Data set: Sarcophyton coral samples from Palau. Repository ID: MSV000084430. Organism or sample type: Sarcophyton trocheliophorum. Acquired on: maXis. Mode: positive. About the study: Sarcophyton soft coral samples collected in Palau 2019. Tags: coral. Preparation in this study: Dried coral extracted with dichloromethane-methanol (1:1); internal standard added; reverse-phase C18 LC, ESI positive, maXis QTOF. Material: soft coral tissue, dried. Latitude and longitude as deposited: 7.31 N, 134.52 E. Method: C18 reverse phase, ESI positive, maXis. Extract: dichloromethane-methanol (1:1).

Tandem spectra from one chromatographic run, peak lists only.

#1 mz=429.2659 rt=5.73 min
m/e | I(rel)
--- | ---
157.0781 | 3.5
158.9378 | 3.5
159.0934 | 5.7
171.0938 | 4.9
185.0591 | 3.5
189.1409 | 3.1
290.1604 | 19.6
331.1967 | 3.3
335.1743 | 3.9
339.1797 | 3.1
359.1771 | 6.8
367.1848 | 8.0
367.2126 | 15.9
368.2080 | 3.7
387.1760 | 3.8
397.2368 | 6.7
427.1992 | 7.4
429.2668 | 100.0

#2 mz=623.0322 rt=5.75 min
m/e | I(rel)
--- | ---
154.9844 | 6.2
252.9723 | 4.5
289.9312 | 5.7
291.9242 | 5.1
331.9429 | 9.7
351.9489 | 5.2
393.9626 | 17.8
413.9700 | 10.7
415.9645 | 11.7
455.9824 | 13.6
457.9752 | 4.0
475.9901 | 17.2
477.9855 | 35.5
540.0042 | 91.0
541.0066 | 9.4
558.0171 | 28.4
559.0176 | 4.7
623.0322 | 100.0

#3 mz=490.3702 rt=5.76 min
m/e | I(rel)
--- | ---
90.9422 | 3.8
104.0747 | 89.2
132.0739 | 21.5
135.0589 | 3.9
135.0894 | 3.5
144.9914 | 3.4
147.0897 | 6.4
182.0332 | 3.3
205.0224 | 3.2
220.9207 | 3.0
313.2014 | 3.7
313.2607 | 3.8
339.1425 | 3.4
357.1912 | 3.5
374.1677 | 3.2
432.2459 | 6.3
487.3025 | 3.1
490.3687 | 100.0

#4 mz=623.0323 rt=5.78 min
m/e | I(rel)
--- | ---
154.9854 | 14.8
234.9591 | 7.8
252.9714 | 10.6
269.9209 | 4.5
289.9286 | 5.8
331.9425 | 8.2
351.9518 | 4.9
393.9639 | 16.6
413.9695 | 10.1
415.9672 | 9.2
455.9832 | 16.0
457.9775 | 4.5
475.9888 | 15.0
477.9839 | 33.0
540.0042 | 73.6
541.0062 | 11.0
558.0158 | 24.1
623.0313 | 100.0

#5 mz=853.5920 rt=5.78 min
m/e | I(rel)
--- | ---
85.0649 | 0.7
113.1037 | 0.5
325.2017 | 1.3
469.2962 | 0.5
667.6053 | 2.2
668.6081 | 0.7
853.5910 | 100.0

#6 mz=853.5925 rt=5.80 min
m/e | I(rel)
--- | ---
127.1230 | 0.7
387.2247 | 0.5
388.2028 | 0.5
667.6028 | 3.5
668.6105 | 1.4
853.5911 | 100.0

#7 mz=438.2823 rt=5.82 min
m/e | I(rel)
--- | ---
175.0914 | 2.3
181.1230 | 2.3
223.0469 | 3.9
301.2016 | 2.6
311.1897 | 2.4
327.1459 | 2.6
359.2830 | 2.3
359.9385 | 2.3
377.2265 | 2.7
395.0178 | 2.3
405.2114 | 2.5
435.7736 | 2.4
436.2696 | 2.4
438.2815 | 100.0

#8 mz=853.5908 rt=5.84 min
m/e | I(rel)
--- | ---
127.1154 | 0.9
145.0790 | 0.9
193.9684 | 0.8
315.1791 | 0.8
325.2001 | 1.6
667.6049 | 5.6
668.6019 | 2.4
669.6155 | 1.2
713.2191 | 0.8
737.4066 | 0.8
851.4633 | 0.8
853.5905 | 100.0

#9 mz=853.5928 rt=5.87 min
m/e | I(rel)
--- | ---
99.0862 | 2.5
105.0403 | 3.3
127.1217 | 2.7
413.1978 | 2.5
667.6035 | 14.8
668.6050 | 3.9
851.5802 | 4.3
853.5903 | 100.0

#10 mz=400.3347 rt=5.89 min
m/e | I(rel)
--- | ---
84.9934 | 100.0
85.9965 | 10.7
103.0423 | 3.9
144.0737 | 15.4
145.0795 | 5.4
159.0937 | 11.5
171.0942 | 5.5
186.8997 | 4.6
227.1279 | 4.0
239.2184 | 11.0
283.2437 | 8.0
339.1920 | 5.3
341.1965 | 6.4
341.2566 | 22.1
359.1770 | 4.3
373.9615 | 4.8
383.3247 | 3.8
400.3322 | 60.9

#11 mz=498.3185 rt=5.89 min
m/e | I(rel)
--- | ---
95.0015 | 5.4
104.0747 | 6.2
105.0386 | 6.6
147.0903 | 4.4
152.0419 | 4.8
180.0819 | 4.9
358.2970 | 5.5
363.2801 | 6.3
374.2952 | 42.8
375.2989 | 12.8
415.1754 | 4.6
434.3178 | 38.1
435.3260 | 14.2
438.2946 | 100.0
439.2988 | 34.3
440.2937 | 11.1
495.3534 | 8.1
498.3175 | 84.1

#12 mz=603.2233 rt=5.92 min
m/e | I(rel)
--- | ---
126.0017 | 11.8
182.0348 | 14.6
444.2139 | 8.3
482.2034 | 15.6
485.1880 | 8.0
488.2160 | 15.9
498.2048 | 72.9
499.2072 | 56.1
500.2155 | 25.5
501.2189 | 12.1
526.1971 | 9.4
527.2057 | 64.9
528.2051 | 32.0
529.1973 | 11.4
543.2032 | 9.0
544.2065 | 15.6
549.2133 | 11.3
603.2222 | 100.0

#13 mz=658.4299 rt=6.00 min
m/e | I(rel)
--- | ---
104.0750 | 30.3
132.0730 | 9.1
215.0895 | 5.2
252.1283 | 45.7
253.1347 | 11.1
271.1139 | 6.0
314.0880 | 21.7
325.2038 | 18.1
339.1823 | 17.7
340.1793 | 6.4
341.1984 | 46.8
342.2032 | 11.5
343.2152 | 12.6
355.1776 | 7.3
357.1895 | 16.0
532.5096 | 5.3
656.4301 | 5.3
658.4285 | 100.0

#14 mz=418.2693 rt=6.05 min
m/e | I(rel)
--- | ---
84.9246 | 2.2
109.0695 | 2.1
119.0543 | 2.9
136.0474 | 2.2
150.0645 | 6.5
155.9859 | 2.7
209.0323 | 3.3
218.1332 | 20.5
219.1358 | 4.2
221.1055 | 2.0
233.0701 | 2.8
286.2002 | 2.4
341.1640 | 3.6
354.2660 | 41.6
355.2689 | 6.8
356.2754 | 2.1
403.2408 | 5.1
418.2674 | 100.0

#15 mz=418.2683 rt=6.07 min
m/e | I(rel)
--- | ---
91.0203 | 4.2
115.0572 | 4.0
117.0400 | 2.8
133.0785 | 2.8
150.0663 | 9.8
155.9798 | 3.6
218.1306 | 27.3
219.1385 | 9.2
250.1689 | 3.0
277.0816 | 2.9
281.1309 | 2.8
338.1558 | 3.1
354.2656 | 42.7
355.2620 | 10.8
359.1910 | 2.8
403.2494 | 3.6
416.2479 | 2.8
418.2681 | 100.0

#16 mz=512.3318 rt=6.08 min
m/e | I(rel)
--- | ---
71.0475 | 8.7
75.0062 | 20.2
85.0655 | 18.8
88.0046 | 35.5
98.9511 | 100.0
106.0189 | 25.9
154.9850 | 56.0
172.9975 | 28.9
185.9928 | 15.5
194.9148 | 6.8
283.2858 | 6.8
306.3089 | 9.1
327.3136 | 19.8
328.3196 | 11.8
402.2543 | 7.7
407.2878 | 14.5
425.2946 | 38.9
426.2991 | 12.3

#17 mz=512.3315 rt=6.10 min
m/e | I(rel)
--- | ---
71.0477 | 4.9
75.0074 | 21.5
85.0662 | 13.6
88.0048 | 26.9
98.9511 | 100.0
106.0178 | 29.5
113.1028 | 4.1
121.9710 | 6.3
154.9852 | 50.1
172.9978 | 29.1
185.9935 | 15.6
253.2755 | 4.1
327.3180 | 29.9
338.2936 | 4.4
402.2545 | 10.8
407.2828 | 8.0
425.2958 | 22.8
426.2990 | 4.2

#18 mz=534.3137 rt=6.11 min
m/e | I(rel)
--- | ---
120.9354 | 12.1
176.9682 | 4.0
207.9800 | 11.4
214.8994 | 4.2
241.9571 | 4.0
262.9064 | 8.7
338.1748 | 4.0
367.3084 | 13.0
368.3131 | 3.9
393.1512 | 3.9
429.2689 | 21.3
447.2782 | 100.0
448.2807 | 18.5
449.2781 | 4.4
500.2949 | 8.8
501.3001 | 5.7
531.3823 | 6.6
534.3145 | 26.7

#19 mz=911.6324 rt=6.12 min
m/e | I(rel)
--- | ---
104.0753 | 5.9
184.0498 | 1.5
289.1297 | 1.0
339.1765 | 1.3
357.2000 | 1.4
361.2625 | 1.3
371.1675 | 1.2
451.2628 | 1.3
491.2605 | 1.3
510.3810 | 4.4
534.4770 | 1.0
851.5540 | 3.2
911.6341 | 100.0

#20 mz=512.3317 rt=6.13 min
m/e | I(rel)
--- | ---
71.0478 | 12.7
75.0070 | 20.2
83.0501 | 7.4
85.0674 | 7.6
88.0047 | 61.9
98.9514 | 100.0
99.0855 | 8.4
106.0187 | 15.5
154.9852 | 83.6
172.9974 | 49.3
185.9923 | 8.9
306.3051 | 9.0
324.3125 | 8.2
327.3141 | 25.2
328.3168 | 16.6
338.2972 | 10.2
425.2940 | 35.9
426.3029 | 7.2

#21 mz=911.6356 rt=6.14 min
m/e | I(rel)
--- | ---
104.0750 | 3.1
197.1100 | 1.0
226.9346 | 0.9
295.1394 | 1.2
325.1185 | 0.9
341.1983 | 1.1
491.2589 | 1.0
510.3891 | 1.4
548.5396 | 1.6
653.4613 | 1.0
851.5678 | 1.5
852.5726 | 1.2
911.6349 | 100.0

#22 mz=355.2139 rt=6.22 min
m/e | I(rel)
--- | ---
105.0399 | 7.8
119.0565 | 7.7
145.0755 | 3.6
163.0895 | 3.6
184.0423 | 3.5
198.1145 | 3.5
230.1252 | 4.3
250.9638 | 4.0
253.1799 | 3.4
339.1812 | 3.4
353.2001 | 16.3
353.3498 | 4.1
355.2139 | 100.0

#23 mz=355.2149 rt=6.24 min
m/e | I(rel)
--- | ---
130.9735 | 3.7
131.0574 | 6.4
145.0777 | 5.7
157.0786 | 3.9
213.0710 | 3.9
220.9129 | 3.6
353.1697 | 7.8
355.2146 | 100.0

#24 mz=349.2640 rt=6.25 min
m/e | I(rel)
--- | ---
107.0541 | 9.0
109.0324 | 14.3
109.0686 | 11.0
123.0510 | 100.0
124.0536 | 7.1
133.0751 | 7.4
135.0539 | 8.6
135.0895 | 8.3
137.1019 | 6.2
145.0737 | 5.8
151.0856 | 13.7
159.0922 | 10.1
179.1202 | 38.0
180.1250 | 6.5
293.1972 | 77.9
294.2043 | 17.8
331.2494 | 8.5
349.2634 | 89.7

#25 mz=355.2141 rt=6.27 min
m/e | I(rel)
--- | ---
109.0739 | 10.1
131.0596 | 8.2
145.0753 | 6.4
149.0704 | 11.7
157.0783 | 18.5
163.0893 | 5.6
185.0769 | 7.2
215.1213 | 7.3
230.1224 | 10.2
235.1307 | 5.2
310.3392 | 6.1
353.1714 | 7.1
353.1961 | 7.9
355.2133 | 100.0

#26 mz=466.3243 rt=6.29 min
m/e | I(rel)
--- | ---
84.0453 | 2.0
98.9524 | 1.5
141.9981 | 1.8
154.9850 | 5.5
294.3027 | 100.0
295.3056 | 26.2
296.3091 | 2.3
312.3139 | 23.3
313.3167 | 6.9
327.3135 | 1.1
392.2850 | 6.8
393.2885 | 1.4
425.2946 | 1.1
448.3125 | 6.1
449.3171 | 2.2
466.3242 | 11.1

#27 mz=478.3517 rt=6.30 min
m/e | I(rel)
--- | ---
168.0450 | 7.7
169.0482 | 1.0
336.3156 | 31.8
337.3198 | 8.3
354.3271 | 100.0
355.3305 | 30.6
356.3303 | 2.5
418.3232 | 1.4
422.3008 | 3.5
478.3587 | 1.1

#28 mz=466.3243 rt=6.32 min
m/e | I(rel)
--- | ---
84.0440 | 1.1
98.9510 | 3.0
107.0529 | 1.1
141.9995 | 1.0
154.9848 | 5.2
294.3025 | 100.0
295.3055 | 22.8
296.3143 | 1.5
312.3141 | 24.1
313.3192 | 7.2
392.2854 | 7.8
448.3159 | 5.4
463.2367 | 2.9
464.2363 | 3.0
466.3210 | 6.4

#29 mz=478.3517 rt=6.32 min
m/e | I(rel)
--- | ---
72.0085 | 2.6
121.0740 | 1.1
133.0018 | 1.2
149.1075 | 1.8
168.0450 | 7.4
169.0767 | 1.1
189.0720 | 1.1
251.0311 | 2.1
265.2605 | 1.1
326.3290 | 2.0
336.3159 | 30.3
337.3174 | 7.8
338.3233 | 1.5
354.3273 | 100.0
355.3301 | 27.7
356.3328 | 2.1
391.1724 | 1.4
422.2998 | 1.3

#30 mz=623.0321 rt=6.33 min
m/e | I(rel)
--- | ---
289.9314 | 3.7
331.9415 | 9.6
351.9505 | 4.5
393.9634 | 19.6
413.9694 | 8.0
415.9664 | 9.6
455.9827 | 13.1
457.9792 | 4.2
475.9907 | 15.9
477.9836 | 30.7
478.9853 | 4.1
540.0044 | 78.6
541.0054 | 8.9
558.0150 | 24.2
623.0319 | 100.0
